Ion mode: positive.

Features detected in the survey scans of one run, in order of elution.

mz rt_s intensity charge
258.882 568 1.0e1 -
100.510 568 1.7e1 -
110.017 569 2.8e1 -
115.963 571 1.8e1 -
111.519 572 1.5e1 -
169.980 573 1.7e1 -
114.970 573 1.1e1 -
154.986 574 1.4e1 -
139.985 575 2.1e1 -
111.985 577 2.3e1 -
139.989 579 3.0e1 -
111.521 579 2.2e1 -
113.014 580 1.1e1 -
143.961 582 1.2e1 -
115.964 584 2.1e1 -
169.979 584 1.6e1 -
241.888 585 1.9e1 -
171.991 586 1.6e1 -
112.961 586 1.0e1 -
130.967 586 5.2e1 -
100.509 588 2.0e1 -
111.981 589 1.8e1 -
186.961 589 4.3e1 -
184.984 589 1.8e1 -
182.972 589 1.7e1 -
141.960 591 4.8e1 -
111.521 591 1.8e1 -
117.957 591 1.3e1 -
115.968 592 2.6e1 -
141.986 593 1.1e1 -
186.957 594 3.4e1 -
143.959 595 1.4e1 -
115.966 596 1.9e1 -
186.961 596 4.6e1 1
154.989 597 2.0e1 -
159.972 599 1.0e1 -
165.992 599 1.0e1 -
446.244 599 1.3e1 1
461.277 600 1.1e1 -
111.982 600 2.3e1 -
128.951 601 4.1e1 -
111.519 602 1.9e1 -
141.961 602 4.2e1 -
130.965 602 3.9e1 -
158.004 604 1.0e1 -
115.964 604 2.2e1 -
337.237 605 5.1e1 -
184.987 605 2.1e1 -
139.989 606 2.8e1 -
117.966 607 1.0e1 -
114.968 608 1.4e1 -
100.011 608 9.8e0 -
154.992 609 2.0e1 -
112.957 609 1.0e1 -
186.959 609 4.0e1 -
141.963 610 4.3e1 -
346.291 611 4.1e1 -
143.961 612 1.9e1 -
366.148 612 1.7e1 -
659.364 613 3.4e1 -
367.143 613 3.0e1 -
354.272 613 2.7e1 -
261.220 613 2.5e1 -
569.247 613 1.3e1 -
360.307 613 3.6e1 -
694.401 613 3.4e1 -
497.313 614 4.2e1 -
731.294 614 2.7e1 -
695.395 614 1.5e1 -
182.987 614 1.0e1 -
347.290 614 9.9e0 -
139.989 614 2.6e1 -
367.638 614 1.3e1 -
731.282 615 2.4e1 -
347.303 616 1.2e1 -
660.368 617 1.9e1 -
366.141 617 1.7e1 -
135.118 617 1.3e1 -
677.377 618 1.3e1 -
338.240 618 1.1e1 -
659.360 621 3.9e1 -
186.959 621 3.9e1 -
477.271 621 1.8e1 -
141.958 621 3.5e1 -
346.300 621 2.5e1 -
404.331 622 3.5e1 -
366.144 622 2.1e1 -
390.324 623 2.8e1 -
184.987 623 2.0e1 -
540.308 623 1.6e1 -
677.371 623 1.3e1 -
730.288 623 4.1e1 -
498.309 623 2.0e1 -
452.239 623 1.7e1 -
492.275 624 2.4e1 -
154.986 624 2.0e1 -
145.929 624 1.0e1 -
113.964 625 5.4e1 -
112.962 625 1.8e1 -
477.276 625 1.6e1 -
412.203 625 1.1e1 -
101.072 625 9.7e0 -
404.340 626 2.8e1 -
140.988 626 1.1e1 -
367.651 626 1.5e1 -
660.364 626 1.3e1 -
139.988 627 2.8e1 -
497.308 627 3.5e1 -
112.515 627 1.1e1 -
368.141 628 1.6e1 -
571.248 628 1.2e1 -
128.951 628 3.6e1 -
154.991 628 1.7e1 -
498.303 628 1.3e1 -
696.409 628 1.2e1 -
100.010 628 1.0e1 -
261.223 629 3.9e1 -
705.325 629 1.3e1 2
367.145 629 3.7e1 -
184.979 629 1.8e1 -
673.300 630 1.4e1 -
731.292 630 4.4e1 1
112.958 630 1.1e1 -
335.257 631 4.8e1 -
695.404 631 3.2e1 -
497.316 631 2.3e1 -
169.980 631 1.8e1 -
243.208 631 1.4e1 -
492.265 632 1.4e1 -
184.984 632 2.2e1 -
113.015 632 1.5e1 -
186.960 633 3.3e1 -
497.304 633 2.4e1 -
336.264 634 1.6e1 -
478.289 634 1.4e1 -
100.012 634 1.0e1 -
112.519 635 1.1e1 -
111.519 637 2.3e1 -
452.238 637 1.9e1 -
540.301 637 2.6e1 -
243.212 637 1.8e1 -
492.266 638 3.8e1 -
569.233 638 1.1e1 -
286.621 638 1.0e1 -
309.204 639 1.3e1 -
261.222 640 5.1e1 -
112.516 640 1.7e1 -
111.983 640 1.6e1 -
478.281 640 1.1e1 -
367.143 640 4.4e1 2
367.652 640 1.5e1 -
269.178 640 1.1e1 -
695.398 642 2.9e1 -
241.888 643 1.8e1 -
154.988 643 1.5e1 -
595.285 643 1.4e1 -
468.312 643 1.3e1 -
453.254 643 1.1e1 -
112.956 644 1.4e1 -
112.517 645 1.0e1 -
169.980 645 1.5e1 -
171.988 646 1.0e1 -
139.988 646 3.3e1 -
140.992 646 1.5e1 -
117.963 647 1.0e1 -
186.960 647 3.9e1 -
143.960 647 2.2e1 -
492.271 648 3.3e1 -
452.241 648 1.9e1 -
452.249 649 1.7e1 -
521.283 650 1.7e1 -
100.013 650 1.1e1 -
112.514 652 1.3e1 -
186.955 652 2.9e1 -
139.987 653 3.2e1 -
140.997 655 1.3e1 -
331.130 655 1.1e1 -
141.961 657 4.2e1 -
577.270 657 1.9e1 -
333.130 657 1.3e1 -
159.970 657 1.0e1 -
241.885 658 1.5e1 -
186.960 659 3.4e1 -
112.958 659 1.2e1 -
101.072 659 1.0e1 -
113.016 660 1.4e1 -
112.514 661 1.2e1 -
143.960 662 2.0e1 -
259.205 662 1.3e1 -
335.256 662 1.3e1 -
279.228 662 1.1e1 -
334.242 663 3.6e1 -
334.248 663 4.5e1 -
577.274 663 2.7e1 -
182.982 664 1.8e1 -
559.173 664 1.7e1 -
595.275 664 1.5e1 -
527.239 664 5.1e1 -
558.176 665 1.3e1 -
165.991 665 1.1e1 -
130.964 666 2.3e1 -
117.962 666 1.1e1 -
184.985 667 2.4e1 -
110.018 668 3.2e1 -
128.953 668 3.0e1 -
115.965 668 2.7e1 -
494.319 668 1.0e1 -
506.264 669 1.4e1 -
186.965 669 4.4e1 -
141.963 669 3.7e1 -
559.171 670 1.6e1 -
487.240 671 3.7e1 -
633.204 671 2.7e1 -
542.325 671 2.7e1 -
601.261 671 2.6e1 -
337.273 671 2.2e1 -
169.977 671 1.3e1 -
596.311 672 1.4e1 -
139.990 672 3.9e1 -
637.201 672 1.7e1 -
141.988 672 1.7e1 -
412.212 672 1.0e1 -
580.282 673 3.1e1 -
527.237 673 5.7e1 -
128.951 673 2.5e1 -
113.015 673 2.1e1 -
596.302 674 1.2e1 -
635.197 674 2.8e1 -
469.233 674 2.0e1 -
140.995 674 1.9e1 -
580.288 675 2.4e1 -
128.954 675 2.3e1 -
307.186 675 1.1e1 -
619.256 675 1.1e1 -
186.962 676 3.1e1 -
497.311 676 1.3e1 -
480.302 676 1.2e1 -
101.073 677 1.3e1 -
581.273 677 1.2e1 -
412.204 677 1.0e1 -
141.961 677 3.1e1 -
154.988 677 1.6e1 -
337.270 678 3.2e1 -
145.951 678 1.6e1 -
335.254 678 1.4e1 -
288.629 679 1.0e1 -
337.276 680 3.0e1 -
184.984 680 2.5e1 -
634.202 680 1.2e1 -
113.013 681 1.8e1 -
619.264 681 1.2e1 -
111.982 682 1.8e1 -
412.199 682 1.4e1 -
275.204 682 1.0e1 -
601.259 683 2.4e1 -
143.960 683 2.0e1 -
559.179 683 1.5e1 -
580.285 684 3.9e1 -
561.275 684 2.2e1 -
982.533 684 1.2e1 -
154.989 684 1.8e1 -
471.136 684 1.2e1 -
558.160 685 2.2e1 1
563.178 685 1.7e1 -
452.240 686 2.6e1 -
507.261 686 2.5e1 -
113.016 686 1.6e1 -
542.322 687 4.2e1 1
633.194 687 2.4e1 -
117.963 687 1.0e1 -
580.277 687 3.8e1 -
635.205 687 3.1e1 -
529.255 687 2.6e1 -
337.270 687 2.4e1 -
637.209 687 2.3e1 -
115.962 687 1.8e1 -
558.171 688 2.1e1 -
524.279 688 1.4e1 -
470.240 689 2.5e1 -
128.955 689 2.1e1 -
489.248 689 2.6e1 -
701.383 689 1.2e1 -
130.967 690 2.2e1 -
528.244 690 2.1e1 -
287.629 690 1.3e1 -
141.958 690 3.2e1 -
288.627 690 1.1e1 -
334.242 691 2.6e1 -
568.227 691 1.2e1 -
143.962 691 2.2e1 -
533.347 692 1.3e1 -
410.191 692 1.1e1 -
128.951 693 2.5e1 -
560.383 693 1.4e1 -
100.009 693 1.0e1 -
261.222 693 3.1e1 -
141.962 694 3.7e1 -
982.539 694 1.3e1 -
538.306 694 3.8e1 -
489.261 694 2.8e1 -
112.518 694 1.4e1 -
601.267 694 1.4e1 -
259.204 695 2.5e1 -
156.991 695 1.1e1 -
490.257 695 1.0e1 -
507.270 695 3.5e1 -
184.986 695 2.7e1 -
559.182 695 2.0e1 -
529.243 696 3.2e1 -
505.260 696 3.2e1 -
561.174 696 2.3e1 -
412.212 696 2.3e1 -
288.624 696 1.3e1 -
620.278 696 1.2e1 -
452.239 697 3.9e1 -
287.621 697 1.9e1 2
110.019 698 2.4e1 -
637.202 698 1.1e1 -
165.985 700 1.1e1 -
159.969 700 1.0e1 -
597.306 700 2.6e1 -
633.192 700 2.2e1 -
581.296 700 1.3e1 -
337.268 701 3.8e1 -
354.277 701 3.6e1 1
143.958 701 2.4e1 -
636.194 701 1.5e1 -
243.207 701 1.3e1 -
261.221 701 2.8e1 -
580.283 701 2.4e1 -
633.206 701 1.8e1 -
637.190 701 1.4e1 -
533.341 702 1.1e1 -
117.959 702 1.0e1 -
241.885 703 1.2e1 -
115.966 704 3.0e1 -
184.987 704 2.8e1 -
141.962 705 3.4e1 -
523.288 705 2.6e1 -
597.302 706 2.6e1 -
128.952 707 2.5e1 -
529.259 707 1.7e1 -
145.950 707 1.5e1 -
496.341 707 5.4e1 1
619.284 708 2.1e1 -
130.968 708 2.0e1 -
489.258 708 4.1e1 -
507.266 708 2.1e1 -
184.984 709 3.8e1 -
140.994 709 2.1e1 -
490.268 709 1.2e1 -
598.310 709 1.0e1 -
523.279 711 2.5e1 -
113.014 712 1.8e1 -
165.988 712 1.2e1 -
117.961 712 1.3e1 -
508.277 712 1.1e1 -
101.070 713 1.2e1 -
241.885 714 1.7e1 -
145.956 714 1.4e1 -
169.971 714 9.8e0 -
140.955 715 1.4e1 -
184.988 715 3.0e1 -
529.255 716 2.2e1 -
522.285 717 2.2e1 -
471.246 717 2.0e1 -
141.963 718 4.2e1 -
156.989 718 1.5e1 -
507.274 719 2.2e1 -
165.990 719 1.4e1 -
563.189 719 1.0e1 -
489.254 719 5.1e1 -
357.258 720 1.6e1 -
489.264 720 4.8e1 -
433.228 720 2.4e1 -
140.998 720 2.0e1 -
182.967 721 2.4e1 -
112.959 721 1.0e1 -
454.294 721 4.8e1 -
336.266 721 2.2e1 -
158.964 723 4.2e1 -
455.296 724 1.9e1 1
143.960 725 3.1e1 -
145.955 725 1.5e1 -
277.182 726 2.5e1 -
579.286 727 3.6e1 -
357.258 727 2.3e1 -
142.992 727 9.7e0 -
498.344 728 2.4e1 -
313.232 728 1.2e1 -
401.288 728 2.1e1 -
111.982 728 1.1e1 -
380.334 728 1.0e1 -
141.000 729 1.6e1 -
223.992 729 1.6e1 -
243.882 729 1.5e1 -
158.964 730 4.5e1 -
102.029 730 1.0e1 -
140.996 730 2.4e1 -
523.362 731 2.4e1 -
